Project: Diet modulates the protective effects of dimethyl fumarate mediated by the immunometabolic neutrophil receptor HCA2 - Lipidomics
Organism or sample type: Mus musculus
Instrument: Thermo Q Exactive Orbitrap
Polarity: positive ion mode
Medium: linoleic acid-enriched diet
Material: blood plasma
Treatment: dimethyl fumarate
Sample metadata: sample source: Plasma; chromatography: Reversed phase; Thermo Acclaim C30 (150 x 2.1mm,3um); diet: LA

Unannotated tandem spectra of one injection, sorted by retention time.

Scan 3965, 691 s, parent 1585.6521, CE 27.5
[125.000: 22; 130.580: 14; 146.982: 88; 153.133: 18; 159.004: 16; 170.507: 16; 176.759: 18; 184.074: 999; 185.077: 45; 190.108: 15; 198.089: 37; 211.571: 17; 233.598: 21; 324.070: 23; 424.829: 24; 490.648: 26; 502.328: 32; 625.518: 126; 749.511: 40; 751.527: 33; 808.587: 67; 809.597: 28; 1247.261: 33]

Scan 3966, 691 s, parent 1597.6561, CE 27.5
[125.000: 34; 146.982: 156; 184.074: 999; 185.078: 59; 198.089: 33; 502.335: 11; 507.018: 16; 507.087: 16; 603.540: 29; 604.541: 28; 606.554: 18; 625.517: 127; 626.521: 124; 627.524: 80; 628.534: 21; 648.569: 12; 749.513: 68; 750.516: 61; 751.516: 45; 752.518: 15; 808.588: 62; 809.580: 55; 810.597: 53; 811.591: 19; 870.032: 10; 1382.911: 12]

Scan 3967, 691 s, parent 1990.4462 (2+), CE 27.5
[290.089: 63; 330.340: 69; 359.281: 66; 429.899: 79; 487.102: 78; 603.540: 103; 625.520: 895; 626.522: 515; 749.510: 802; 750.515: 341; 808.586: 999; 809.589: 505; 810.596: 257; 1598.115: 125; 1599.143: 134; 2402.858: 107; 2790.775: 104]

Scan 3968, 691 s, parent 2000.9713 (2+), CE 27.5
[350.056: 88; 494.458: 93; 503.118: 87; 603.542: 122; 625.520: 721; 626.527: 385; 749.513: 731; 750.520: 231; 772.563: 110; 808.586: 999; 809.580: 399; 810.600: 132; 965.590: 105; 1107.446: 102; 1363.781: 112; 1948.562: 129; 2167.227: 120; 2360.873: 135]

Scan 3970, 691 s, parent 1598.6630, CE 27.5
[125.000: 32; 146.982: 71; 184.074: 999; 185.077: 38; 198.090: 17; 603.542: 25; 625.520: 76; 626.521: 42; 627.528: 16; 628.529: 12; 749.518: 42; 750.520: 19; 751.526: 14; 786.607: 20; 808.591: 21; 809.596: 19; 810.595: 14; 812.621: 24]

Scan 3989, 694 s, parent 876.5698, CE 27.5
[67.055: 11; 71.073: 17; 71.086: 13; 81.070: 16; 86.097: 341; 91.953: 46; 95.086: 26; 97.102: 13; 111.118: 11; 123.117: 27; 146.982: 999; 184.074: 41; 198.948: 12; 238.856: 13; 381.060: 13; 465.239: 31; 469.269: 17; 603.538: 242; 625.519: 883; 625.609: 12; 749.513: 376; 779.447: 15; 808.584: 268]

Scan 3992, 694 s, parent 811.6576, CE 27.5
[86.097: 44; 91.952: 17; 125.000: 13; 146.982: 13; 184.074: 999; 185.078: 125; 186.078: 11]

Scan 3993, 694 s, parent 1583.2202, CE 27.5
[125.000: 20; 146.431: 11; 146.982: 96; 184.074: 999; 184.098: 18; 185.077: 63; 194.095: 12; 196.336: 10; 198.089: 25; 288.415: 11; 353.721: 14; 485.859: 16; 591.540: 21; 613.525: 28; 614.519: 19; 616.345: 17; 625.519: 78; 626.528: 49; 737.515: 23; 749.506: 27; 750.518: 30; 783.685: 16; 796.610: 22; 808.586: 51; 809.590: 30; 1519.495: 20]

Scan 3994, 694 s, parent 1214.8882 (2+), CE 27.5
[182.858: 61; 198.092: 81; 218.900: 60; 372.060: 78; 599.502: 83; 603.542: 267; 609.698: 85; 625.520: 999; 626.518: 399; 651.531: 468; 652.538: 194; 749.513: 605; 750.523: 293; 775.532: 195; 776.540: 121; 808.580: 672; 809.579: 431; 834.605: 295; 922.406: 85; 1440.061: 118; 2028.087: 113]

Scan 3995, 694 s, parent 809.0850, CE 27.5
[57.070: 17; 67.055: 17; 69.070: 17; 71.073: 14; 71.086: 16; 81.070: 32; 83.086: 21; 85.102: 13; 86.097: 338; 91.949: 73; 91.955: 34; 95.086: 33; 97.102: 22; 109.102: 21; 123.118: 18; 146.982: 999; 164.993: 14; 184.074: 246; 224.926: 13; 341.307: 17; 465.237: 28; 603.537: 156; 604.535: 21; 625.518: 439; 625.620: 26; 626.521: 57; 749.514: 98; 750.519: 15]

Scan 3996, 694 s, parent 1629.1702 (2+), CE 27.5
[222.728: 77; 260.058: 88; 420.732: 99; 435.736: 100; 462.026: 97; 599.507: 154; 603.541: 211; 625.518: 708; 626.523: 200; 749.507: 609; 750.520: 389; 759.531: 181; 808.582: 999; 809.588: 343]

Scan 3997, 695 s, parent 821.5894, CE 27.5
[86.097: 64; 87.877: 16; 91.949: 112; 91.955: 44; 93.908: 16; 104.108: 27; 146.982: 101; 184.074: 999; 185.078: 125; 496.953: 20; 638.530: 41]

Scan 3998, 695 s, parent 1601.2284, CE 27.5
[125.000: 40; 135.133: 31; 145.618: 34; 146.982: 237; 159.358: 38; 175.212: 35; 184.074: 999; 185.077: 149; 198.089: 38; 262.173: 41; 347.119: 49; 482.312: 53; 625.523: 199; 627.526: 61; 640.132: 61; 663.430: 63; 742.631: 56; 1030.603: 68; 1419.184: 68]

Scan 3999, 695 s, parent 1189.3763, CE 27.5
[86.097: 404; 91.950: 672; 146.983: 999; 208.014: 224; 625.522: 460; 626.523: 436; 993.916: 231]

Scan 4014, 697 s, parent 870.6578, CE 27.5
[86.097: 42; 91.947: 11; 91.953: 20; 104.107: 11; 125.000: 12; 184.074: 999]

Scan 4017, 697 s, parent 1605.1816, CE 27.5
[121.136: 36; 146.982: 181; 157.580: 40; 169.642: 41; 170.666: 44; 184.074: 999; 208.094: 51; 213.962: 46; 286.009: 46; 318.496: 60; 345.404: 62; 406.190: 52; 414.413: 51; 419.266: 57; 517.059: 68; 528.557: 55; 582.080: 65; 595.122: 58; 651.539: 82; 659.361: 61; 675.535: 101; 676.541: 198; 677.545: 101; 759.532: 98; 836.624: 85; 1338.301: 74]

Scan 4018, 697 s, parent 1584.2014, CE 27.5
[125.000: 47; 131.224: 12; 146.982: 44; 184.074: 999; 185.077: 92; 186.079: 35; 194.326: 13; 204.391: 13; 208.774: 13; 211.849: 12; 625.523: 23]

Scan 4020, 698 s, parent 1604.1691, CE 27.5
[128.603: 37; 139.654: 31; 146.698: 33; 146.982: 265; 148.369: 46; 184.074: 999; 291.426: 44; 436.549: 55; 625.521: 94; 651.532: 121; 653.551: 76; 675.534: 333; 676.533: 354; 677.544: 193; 680.919: 65; 750.387: 59; 759.534: 89; 799.527: 184; 800.542: 125; 856.350: 65; 859.607: 88]

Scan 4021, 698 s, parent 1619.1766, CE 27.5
[115.101: 81; 137.615: 75; 146.982: 530; 148.718: 77; 160.108: 79; 184.074: 999; 198.088: 91; 249.676: 104; 296.286: 131; 317.050: 184; 321.672: 104; 424.585: 117; 599.505: 154; 625.532: 130; 675.534: 319; 676.542: 193; 799.538: 217; 800.541: 149; 808.585: 146; 1544.648: 166]

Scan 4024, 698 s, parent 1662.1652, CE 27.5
[124.456: 29; 125.001: 35; 146.982: 210; 171.604: 39; 184.074: 999; 185.078: 105; 198.090: 55; 281.153: 44; 319.706: 61; 399.232: 60; 442.582: 61; 625.520: 64; 651.538: 84; 653.541: 85; 675.535: 211; 676.537: 94; 714.936: 58; 733.308: 59; 799.530: 107; 858.598: 69; 860.614: 58]

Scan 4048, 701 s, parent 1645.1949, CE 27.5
[119.510: 59; 146.982: 769; 176.760: 68; 184.074: 782; 191.999: 68; 193.178: 97; 198.090: 159; 213.942: 99; 625.521: 651; 626.527: 186; 644.008: 124; 651.540: 409; 675.534: 999; 676.535: 496; 705.108: 124; 749.515: 295; 750.524: 222; 775.527: 213; 799.532: 365; 800.530: 227; 808.594: 158; 834.607: 192; 858.603: 235; 859.612: 262]

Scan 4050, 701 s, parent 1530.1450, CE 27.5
[122.070: 11; 125.001: 33; 184.074: 999; 198.683: 10; 205.781: 11; 341.809: 11; 374.330: 10; 546.135: 10; 630.097: 10; 786.597: 34]

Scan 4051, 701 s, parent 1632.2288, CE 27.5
[125.000: 27; 146.982: 54; 183.229: 10; 184.074: 999; 184.098: 14; 198.089: 33; 211.797: 11; 228.500: 12; 347.819: 14; 613.518: 33; 623.194: 15; 651.533: 29; 675.535: 57; 799.525: 37; 836.624: 16; 858.602: 22; 1022.172: 17; 1526.355: 19]

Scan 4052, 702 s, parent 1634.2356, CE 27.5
[125.000: 32; 146.982: 71; 184.074: 999; 184.098: 18; 185.077: 55; 198.089: 32; 286.929: 11; 491.258: 12; 561.794: 13; 625.521: 34; 626.528: 22; 629.550: 18; 651.531: 84; 652.536: 36; 675.540: 22; 676.539: 16; 751.562: 14; 775.531: 32; 799.527: 15; 834.601: 33; 848.368: 13]

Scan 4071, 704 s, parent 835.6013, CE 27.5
[67.055: 18; 71.086: 13; 75.884: 14; 81.070: 30; 84.991: 13; 86.097: 286; 87.100: 25; 91.953: 94; 95.086: 29; 125.001: 21; 133.069: 14; 146.982: 857; 147.986: 32; 164.992: 17; 184.074: 999; 185.075: 21; 348.695: 14; 386.309: 15; 441.662: 15; 582.451: 15; 630.556: 148; 651.533: 62; 652.538: 498; 772.635: 17; 776.534: 94; 828.642: 19; 835.602: 31]

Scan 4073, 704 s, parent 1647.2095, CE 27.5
[125.000: 29; 146.982: 405; 184.074: 999; 185.077: 17; 198.090: 86; 469.269: 20; 491.257: 26; 506.362: 15; 528.347: 20; 629.552: 140; 630.554: 87; 651.374: 14; 651.534: 658; 652.538: 370; 652.648: 15; 653.541: 19; 675.534: 49; 676.539: 21; 775.527: 303; 776.529: 180; 799.537: 19; 800.541: 15; 808.576: 14; 812.625: 25; 834.600: 224; 835.604: 148; 836.612: 25; 858.606: 16]

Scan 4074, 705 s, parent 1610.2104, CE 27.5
[125.000: 29; 146.982: 26; 184.074: 999; 185.077: 12; 198.090: 19; 507.123: 13; 651.535: 17; 774.608: 20; 835.602: 12; 836.629: 24]

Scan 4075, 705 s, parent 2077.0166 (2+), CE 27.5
[361.449: 27; 437.387: 25; 491.256: 40; 515.251: 37; 593.476: 26; 625.520: 34; 629.551: 176; 630.553: 44; 651.534: 977; 652.537: 285; 653.549: 131; 675.534: 949; 676.539: 291; 775.527: 738; 776.534: 241; 799.527: 558; 800.528: 172; 834.601: 999; 835.604: 322; 836.611: 60; 858.600: 732; 858.765: 42; 859.609: 274; 860.617: 76; 1647.209: 56; 1670.190: 57; 2529.940: 38]

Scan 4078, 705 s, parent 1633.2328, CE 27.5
[125.000: 35; 146.982: 67; 184.074: 999; 185.077: 50; 198.090: 40; 219.586: 12; 379.166: 13; 457.241: 15; 613.524: 19; 651.536: 58; 652.540: 23; 675.537: 62; 676.544: 23; 705.424: 17; 775.534: 30; 799.530: 21; 834.608: 17; 859.604: 20; 862.157: 19; 1254.877: 17]

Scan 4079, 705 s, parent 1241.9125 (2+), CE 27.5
[184.074: 999; 200.962: 37; 211.873: 39; 317.279: 38; 319.110: 46; 390.297: 48; 513.707: 51; 582.422: 50; 629.556: 191; 630.560: 150; 651.534: 851; 652.536: 766; 653.547: 185; 654.559: 56; 670.074: 53; 675.532: 271; 676.538: 95; 752.179: 53; 769.287: 62; 775.529: 481; 776.530: 473; 777.538: 130; 799.537: 86; 812.621: 83; 834.598: 394; 835.606: 473; 836.629: 134; 858.609: 65]

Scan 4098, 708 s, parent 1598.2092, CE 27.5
[125.000: 24; 184.074: 999; 198.089: 18; 786.601: 19; 812.620: 29]

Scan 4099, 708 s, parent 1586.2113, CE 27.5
[125.000: 28; 184.074: 999; 185.077: 48; 198.089: 20; 774.608: 16; 775.617: 12; 812.626: 17; 813.630: 11]

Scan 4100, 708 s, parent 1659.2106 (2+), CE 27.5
[302.554: 26; 491.257: 36; 506.363: 27; 629.557: 170; 630.561: 45; 651.535: 999; 652.538: 389; 653.548: 66; 675.535: 505; 676.534: 219; 677.545: 40; 775.527: 624; 776.532: 264; 777.531: 34; 799.529: 266; 800.524: 118; 801.529: 30; 834.601: 886; 835.604: 357; 836.615: 85; 858.602: 333; 859.604: 123; 860.601: 38; 1140.631: 31; 1510.992: 30; 1671.205: 30; 1877.748: 30; 2788.594: 37]

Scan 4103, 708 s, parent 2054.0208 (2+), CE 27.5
[491.254: 31; 625.524: 31; 626.525: 43; 629.552: 116; 630.559: 76; 651.534: 796; 652.537: 455; 653.544: 91; 675.536: 152; 676.539: 74; 775.527: 619; 776.533: 327; 777.530: 92; 799.530: 92; 800.535: 45; 808.594: 41; 812.621: 111; 813.613: 32; 834.601: 999; 835.604: 573; 836.608: 186; 837.624: 37; 858.603: 130; 859.606: 68; 860.607: 34; 1646.214: 39; 1647.209: 58; 1648.228: 38]

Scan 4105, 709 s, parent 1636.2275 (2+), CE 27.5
[306.050: 57; 344.582: 57; 430.387: 61; 475.561: 59; 506.364: 69; 528.348: 116; 529.352: 62; 606.989: 61; 625.121: 62; 629.554: 177; 651.534: 999; 652.539: 429; 653.542: 127; 675.536: 175; 676.538: 136; 775.524: 575; 776.528: 321; 777.532: 107; 799.525: 78; 812.616: 313; 813.633: 161; 834.602: 834; 835.604: 448; 836.615: 265; 858.604: 141; 859.621: 105; 1636.228: 97]

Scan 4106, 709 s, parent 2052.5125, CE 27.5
[146.982: 410; 184.074: 340; 198.090: 156; 272.365: 36; 450.926: 31; 491.256: 43; 507.021: 47; 549.955: 34; 625.525: 98; 629.553: 239; 630.558: 63; 651.534: 999; 651.702: 43; 652.540: 278; 653.554: 70; 675.535: 248; 676.539: 154; 749.517: 73; 775.526: 535; 776.536: 180; 799.532: 108; 800.545: 51; 809.593: 43; 834.600: 518; 835.605: 146; 858.604: 86; 859.603: 61; 1273.872: 39]

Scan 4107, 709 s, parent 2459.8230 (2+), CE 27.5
[625.518: 50; 629.553: 65; 630.557: 37; 651.534: 704; 652.537: 261; 653.544: 78; 675.538: 104; 676.542: 76; 749.522: 37; 775.528: 631; 776.526: 225; 777.537: 44; 799.532: 92; 800.535: 43; 808.587: 45; 812.607: 47; 834.601: 999; 835.604: 469; 836.615: 127; 858.608: 112; 859.612: 88; 893.680: 36; 1646.220: 73; 1647.229: 65; 1648.216: 41; 1670.248: 35; 2194.222: 35; 3121.070: 42]

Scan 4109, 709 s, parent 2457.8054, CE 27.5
[184.074: 322; 185.076: 55; 198.090: 159; 256.081: 56; 302.102: 57; 333.087: 60; 372.693: 59; 469.274: 89; 515.036: 68; 625.523: 118; 629.556: 195; 651.534: 999; 652.538: 240; 675.530: 379; 676.537: 139; 750.509: 82; 775.526: 489; 776.534: 166; 799.529: 217; 808.588: 110; 834.603: 609; 835.609: 109; 858.603: 166; 859.615: 80; 1707.051: 90; 1780.750: 131]

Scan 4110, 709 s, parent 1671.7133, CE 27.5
[146.982: 698; 184.074: 667; 198.090: 113; 469.273: 30; 491.255: 29; 515.259: 44; 528.348: 37; 629.551: 147; 630.557: 98; 651.425: 46; 651.534: 804; 652.537: 509; 653.549: 125; 654.552: 93; 675.534: 999; 676.537: 744; 676.652: 39; 677.551: 71; 775.527: 320; 776.529: 250; 799.528: 366; 800.531: 319; 801.536: 39; 834.600: 259; 835.603: 157; 836.617: 79; 858.602: 215; 859.603: 179]

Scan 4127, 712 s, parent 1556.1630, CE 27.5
[125.000: 23; 146.981: 17; 184.074: 999; 298.053: 10; 328.176: 11; 652.544: 18; 812.623: 33]

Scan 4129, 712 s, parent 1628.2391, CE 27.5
[125.000: 31; 146.982: 95; 184.074: 999; 185.077: 164; 186.078: 79; 198.089: 30; 373.457: 15; 594.712: 17; 629.553: 30; 651.534: 140; 652.541: 37; 775.524: 68; 776.538: 30; 834.598: 55; 835.611: 18]

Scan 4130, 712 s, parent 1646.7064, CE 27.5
[146.982: 361; 184.074: 98; 198.090: 60; 469.272: 27; 491.256: 39; 625.520: 15; 629.553: 192; 630.551: 25; 651.535: 999; 652.537: 117; 653.544: 14; 675.533: 35; 676.544: 14; 775.527: 410; 776.530: 63; 799.531: 15; 834.601: 342; 834.760: 11; 835.602: 50; 858.602: 11]

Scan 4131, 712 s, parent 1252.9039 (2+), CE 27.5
[172.830: 16; 176.552: 16; 198.089: 49; 364.454: 20; 391.114: 26; 491.257: 41; 507.075: 43; 515.257: 33; 550.332: 30; 629.556: 147; 630.557: 69; 651.534: 999; 652.540: 255; 653.554: 77; 675.535: 609; 676.538: 231; 775.526: 575; 776.531: 196; 799.528: 321; 800.529: 100; 834.601: 549; 835.599: 178; 858.595: 210; 859.606: 112; 859.746: 30; 974.792: 32; 2051.594: 29; 2440.111: 34]

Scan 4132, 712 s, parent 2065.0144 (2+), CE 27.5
[491.256: 47; 629.556: 109; 630.568: 36; 651.534: 742; 651.637: 41; 652.539: 201; 653.546: 72; 675.534: 311; 676.541: 103; 749.516: 32; 759.548: 33; 775.527: 634; 776.529: 216; 777.535: 54; 799.525: 231; 800.535: 96; 808.593: 53; 827.626: 34; 834.602: 999; 835.604: 320; 836.605: 61; 848.900: 36; 858.605: 243; 859.612: 104; 1646.218: 46; 1676.624: 42; 1928.793: 33; 3118.618: 39]

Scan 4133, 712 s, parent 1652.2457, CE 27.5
[125.000: 38; 146.982: 77; 184.074: 999; 184.098: 15; 185.078: 128; 186.078: 43; 198.089: 40; 265.987: 11; 319.898: 14; 335.726: 12; 397.067: 13; 419.638: 12; 528.351: 16; 573.505: 17; 613.518: 17; 629.558: 19; 651.533: 66; 652.540: 29; 653.550: 19; 666.506: 16; 675.539: 57; 775.536: 39; 799.535: 27; 834.604: 33; 945.637: 21]

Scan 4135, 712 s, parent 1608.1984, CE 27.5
[146.982: 319; 165.816: 27; 184.074: 999; 185.077: 46; 191.749: 26; 198.089: 47; 282.553: 38; 305.668: 38; 316.312: 34; 404.558: 40; 515.581: 38; 559.048: 38; 591.541: 51; 613.518: 185; 629.557: 60; 651.533: 291; 652.542: 41; 717.103: 45; 737.512: 138; 775.532: 158; 796.589: 137; 834.603: 127; 869.021: 64; 968.937: 49; 1006.001: 51; 1024.443: 50; 1222.786: 45; 1525.247: 52]

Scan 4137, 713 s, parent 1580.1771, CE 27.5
[117.698: 32; 146.982: 272; 146.991: 49; 184.074: 999; 203.759: 41; 241.785: 52; 348.751: 54; 507.082: 110; 507.154: 68; 537.594: 53; 563.542: 100; 585.528: 72; 651.536: 374; 652.543: 63; 655.895: 58; 677.554: 60; 709.518: 351; 711.226: 81; 768.596: 125; 775.531: 146; 834.599: 154; 1538.759: 74]

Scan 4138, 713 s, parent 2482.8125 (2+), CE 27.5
[457.140: 96; 618.917: 118; 629.556: 154; 651.535: 811; 652.541: 182; 675.537: 520; 775.521: 502; 776.535: 220; 799.534: 371; 800.526: 144; 834.599: 999; 835.606: 395; 858.610: 459; 927.265: 124; 1347.504: 140; 1428.603: 134; 3972.727: 159; 4369.502: 163]

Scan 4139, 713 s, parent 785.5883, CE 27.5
[86.097: 33; 91.947: 23; 91.954: 45; 104.107: 13; 184.074: 999; 185.077: 103]

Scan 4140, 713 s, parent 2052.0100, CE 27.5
[146.982: 391; 147.092: 31; 148.995: 34; 177.927: 39; 184.074: 175; 198.089: 119; 343.304: 53; 625.520: 175; 626.516: 61; 629.553: 168; 651.534: 999; 652.538: 199; 675.535: 193; 676.550: 81; 749.513: 74; 775.526: 395; 776.530: 131; 799.526: 91; 834.600: 397; 835.610: 178; 1130.971: 68]

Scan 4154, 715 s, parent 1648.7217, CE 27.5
[125.000: 32; 146.982: 101; 184.074: 999; 198.090: 30; 629.555: 25; 630.557: 30; 631.563: 10; 651.534: 118; 652.537: 135; 653.541: 57; 775.529: 46; 776.530: 59; 777.534: 26; 812.620: 23; 834.602: 39; 835.604: 51; 836.609: 50]
